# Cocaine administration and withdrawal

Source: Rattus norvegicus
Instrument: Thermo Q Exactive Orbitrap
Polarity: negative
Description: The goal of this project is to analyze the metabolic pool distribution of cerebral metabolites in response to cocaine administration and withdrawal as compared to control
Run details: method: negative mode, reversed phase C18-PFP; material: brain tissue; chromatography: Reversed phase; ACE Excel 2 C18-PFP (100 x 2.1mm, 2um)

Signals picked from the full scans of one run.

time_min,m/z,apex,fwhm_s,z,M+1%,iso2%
2.18,473.1,1.8e4,4,-,-,-
2.18,856.5,1.4e4,2,1,50,-
2.18,596.3,1.2e4,2,-,-,-
2.18,455.2,1.0e4,2,-,-,-
2.18,670.3,9.5e3,4,-,-,-
2.18,855.6,8.1e3,3,-,-,-
2.18,881.0,7.5e3,2,-,-,-
2.18,668.2,6.9e3,3,-,-,-
2.18,254.1,6.6e3,3,-,-,-
2.18,888.8,5.7e3,2,1,86,-
2.18,615.2,5.6e3,2,-,-,-
2.19,643.3,2.8e4,2,-,-,-
2.19,415.4,2.7e4,2,-,-,-
2.19,644.4,2.4e4,1,-,-,-
2.19,438.3,1.7e4,2,-,-,-
2.19,637.2,1.4e4,5,-,-,-
2.19,642.2,1.3e4,1,-,-,-
2.19,475.2,1.1e4,5,-,-,-
2.19,371.2,1.1e4,3,-,-,-
2.19,870.1,1.0e4,2,-,-,-
2.19,850.2,1.0e4,5,-,-,-
2.19,314.1,9.3e3,4,-,-,-
2.19,867.0,9.0e3,4,1,51,-
2.19,680.3,8.0e3,3,-,-,-
2.19,553.1,8.0e3,2,-,-,-
2.19,283.2,8.0e3,4,-,-,-
2.19,527.2,7.3e3,3,-,-,-
2.19,226.2,7.2e3,2,-,-,-
2.19,572.1,6.4e3,5,-,-,-
2.19,353.2,6.3e3,3,-,-,-
2.19,376.3,6.1e3,3,-,-,-
2.19,669.3,5.8e3,4,-,-,-
2.19,900.2,5.7e3,2,-,-,-
2.19,784.2,5.7e3,4,-,-,-
2.19,434.2,3.5e4,2,-,-,-
2.19,638.3,3.4e4,2,1,61,-
2.19,705.9,1.9e4,2,-,-,-
2.19,560.2,1.3e4,3,1,42,-
2.19,838.6,1.1e4,3,-,-,-
2.19,302.2,1.0e4,3,-,-,-
